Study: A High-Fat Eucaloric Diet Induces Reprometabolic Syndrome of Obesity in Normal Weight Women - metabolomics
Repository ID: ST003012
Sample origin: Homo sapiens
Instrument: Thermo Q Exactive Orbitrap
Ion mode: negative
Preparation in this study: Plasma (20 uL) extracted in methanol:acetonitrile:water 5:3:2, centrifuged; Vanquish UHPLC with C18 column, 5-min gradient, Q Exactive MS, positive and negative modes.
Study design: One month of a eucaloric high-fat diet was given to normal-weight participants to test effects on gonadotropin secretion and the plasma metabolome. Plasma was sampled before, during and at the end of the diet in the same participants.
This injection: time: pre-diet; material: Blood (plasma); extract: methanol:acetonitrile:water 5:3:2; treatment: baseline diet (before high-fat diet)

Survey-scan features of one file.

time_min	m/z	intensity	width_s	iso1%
4.04	113.059	2.7e4	4	-
4.04	187.073	2.7e4	5	-
4.05	116.923	1.4e5	5	-
4.05	340.796	1.3e5	20	-
4.05	137.046	1.0e5	4	-
4.05	207.088	5.0e4	16	-
4.05	218.104	3.4e4	6	-
4.05	132.980	2.3e4	2	-
4.05	217.854	2.6e5	8	-
4.05	339.796	6.1e4	20	-
4.05	336.796	5.5e4	16	-
4.05	84.989	3.3e4	4	-
4.05	171.019	2.1e4	2	-
4.06	337.797	8.5e4	20	-
4.06	162.967	6.3e4	2	-
4.06	196.894	5.7e4	13	-
4.06	142.982	4.7e4	22	-
4.06	83.032	4.6e4	22	-
4.06	201.858	2.8e4	6	-
4.07	174.946	2.1e5	25	-
4.07	334.798	7.1e4	19	-
4.07	256.927	7.0e4	19	-
4.07	342.799	5.6e4	12	-
4.07	134.896	4.5e4	8	-
4.07	292.892	2.7e4	1	-
4.08	338.795	9.5e4	15	-
4.08	78.958	8.0e4	21	-
4.08	116.914	3.0e4	2	-
4.08	199.850	3.4e4	5	-
4.09	132.980	4.3e4	4	-
4.09	170.056	3.1e4	1	-
4.09	202.903	2.5e4	4	-
4.10	112.050	1.0e5	19	-
4.10	66.008	6.9e4	19	-
4.10	137.054	5.5e4	30	-
4.10	135.038	4.3e4	18	-
4.10	164.934	6.9e4	17	-
4.11	173.994	2.4e5	10	-
4.11	224.974	2.3e5	9	-
4.11	188.009	2.2e5	10	20
4.11	244.924	1.1e5	21	-
4.11	237.992	9.4e4	10	-
4.11	336.957	8.3e4	4	-
4.11	230.909	7.6e4	9	-
4.11	182.961	6.0e4	10	-
4.11	196.905	5.7e4	16	-
4.11	178.950	5.6e4	6	-
4.11	145.999	4.4e4	8	-
4.11	161.010	3.2e4	3	-
4.11	116.893	3.2e4	8	-
4.11	130.982	2.0e5	11	-
4.11	114.987	6.6e4	12	-
4.11	255.949	4.3e4	12	-
4.12	238.990	1.0e5	10	-
4.12	256.946	4.5e4	15	-
4.13	240.933	3.9e5	15	-
4.13	203.023	2.3e5	9	-
4.13	254.949	2.1e5	15	-
4.13	223.976	1.9e5	11	-
4.13	159.014	1.6e5	9	-
4.13	159.978	1.2e5	12	-
4.13	241.933	8.3e4	11	-
4.13	129.003	7.4e4	10	-
4.13	184.903	5.2e4	11	-
4.13	203.029	3.9e4	9	-
4.13	198.918	3.9e4	10	-
4.13	276.896	3.8e4	4	-
4.13	148.949	3.8e4	11	-
4.13	262.881	3.7e4	13	-
4.13	170.978	3.7e4	9	-
4.13	198.931	3.1e4	5	-
4.13	322.942	3.1e4	2	-
4.13	234.886	3.1e4	2	-
4.13	344.006	2.7e4	2	-
4.13	117.003	6.7e4	10	-
4.13	350.973	5.6e4	6	-
4.13	165.041	5.3e4	16	-
4.13	176.057	4.4e4	25	-
4.13	156.962	3.9e4	9	-
4.13	300.900	3.8e4	18	-
4.13	143.019	3.1e4	3	-
4.13	131.983	3.0e4	7	-
4.13	314.916	2.7e4	3	-
4.13	246.100	2.6e4	5	-
4.14	140.045	2.6e5	20	-
4.14	210.958	2.4e5	14	-
4.14	180.965	2.1e5	13	15
4.14	209.961	1.7e5	13	-
4.14	88.987	1.6e5	18	-
4.14	94.028	1.2e5	19	-
4.14	242.930	8.1e4	20	-
4.14	132.980	7.6e4	3	-
4.14	117.019	6.8e4	7	-
4.14	159.030	5.1e4	24	-
4.14	272.959	4.7e4	10	-
4.14	258.942	4.5e4	6	-
4.14	83.021	4.2e4	32	-
4.14	156.908	3.6e4	9	-
4.14	214.933	2.7e4	7	-
4.14	121.039	3.9e5	19	-
4.14	144.998	2.4e5	10	-
4.14	98.035	1.8e5	20	-
4.14	202.026	1.7e5	9	-
4.14	178.061	1.5e5	30	-
4.14	154.061	1.5e5	35	-
4.14	169.061	9.5e4	22	-
4.14	151.061	9.4e4	18	-
4.14	285.990	7.2e4	11	-
4.14	352.935	6.0e4	9	-
4.14	132.019	5.7e4	29	-
4.14	85.039	5.3e4	17	-
4.14	204.904	4.7e4	13	-
4.14	196.977	4.3e4	11	-
4.14	145.040	3.9e4	6	-
4.14	208.072	3.7e4	13	-
4.14	83.026	3.6e4	4	-
4.14	151.070	3.4e4	5	-
4.14	164.944	3.0e4	4	-
4.15	194.981	1.4e5	13	-
4.15	84.019	8.5e4	16	-
4.15	182.056	6.1e4	12	-
4.15	158.035	5.9e4	7	-
4.15	142.061	4.2e4	14	-
4.15	123.030	3.8e4	20	-
4.15	195.088	2.9e4	8	-
4.15	230.948	2.5e4	3	-
4.15	123.066	2.5e4	2	-
4.15	112.998	2.4e4	5	-
4.15	174.991	3.6e5	14	-
4.15	84.021	3.6e4	32	-
4.17	108.044	5.1e4	26	-
4.17	116.961	2.6e4	17	-
4.17	132.981	1.2e5	11	-
4.17	338.919	4.6e4	9	-
4.17	330.984	3.6e4	8	-
4.17	212.937	3.2e4	18	-
4.17	198.932	2.5e4	4	-
4.17	142.943	2.4e4	4	-
4.18	134.959	1.2e5	10	-
4.18	100.998	1.1e5	2	-
4.18	246.887	8.3e4	9	-
4.18	90.970	7.0e4	13	-
4.18	206.980	5.7e4	7	-
4.18	316.968	5.5e4	8	-
4.18	366.951	5.4e4	8	-
4.18	332.946	5.0e4	5	-
4.18	214.896	4.8e4	6	-
4.18	260.942	4.8e4	8	-
4.18	194.927	4.2e4	6	-
4.18	178.942	3.9e4	11	-
4.18	164.926	3.9e4	12	-
4.18	258.906	3.8e4	13	-
4.18	288.973	3.7e4	9	-
4.18	240.943	3.6e4	4	-
4.18	274.918	3.6e4	7	-
4.18	304.951	3.3e4	4	-
4.18	276.954	2.9e4	4	-
4.18	146.046	2.6e4	3	-
4.18	204.951	2.5e4	3	-
4.19	162.030	4.6e4	12	-
4.19	177.041	4.3e4	21	-
4.19	220.996	3.1e4	11	-
4.19	119.024	2.0e5	19	-
4.19	152.046	2.0e5	20	-
4.19	238.954	2.0e5	13	-
4.19	118.965	1.9e5	12	-
4.19	139.050	1.8e5	20	-
4.19	166.061	1.7e5	16	-
4.19	193.072	1.1e5	19	-
4.19	196.943	9.3e4	19	-
4.19	149.035	6.8e4	13	-
4.19	152.970	6.7e4	18	-
4.19	252.970	6.7e4	11	-
4.19	117.020	6.0e4	4	-
4.19	167.057	5.2e4	19	-
4.19	194.056	5.0e4	25	-
4.19	124.039	4.8e4	29	-
4.19	163.050	4.2e4	13	-
4.19	258.943	4.1e4	11	-
4.19	232.946	3.9e4	8	-
4.19	218.068	3.9e4	14	-
4.19	184.072	3.8e4	10	-
4.19	140.034	3.8e4	11	-
4.19	165.066	3.4e4	11	-
4.19	302.952	3.3e4	8	-
4.19	346.961	3.3e4	7	-
4.19	209.068	3.2e4	15	-
4.19	223.083	2.6e4	9	-
4.19	230.948	2.3e4	12	-
4.20	224.938	2.6e5	13	-
4.20	236.870	1.4e5	34	-
4.20	162.954	1.3e5	10	-
4.20	178.932	1.1e5	12	-
4.20	135.019	1.1e5	24	-
4.20	260.902	9.7e4	8	-
4.20	256.910	8.3e4	15	-
4.20	168.948	7.1e4	14	-
4.20	274.957	7.0e4	9	-
4.20	192.964	4.7e4	12	-
4.20	290.935	4.3e4	9	-
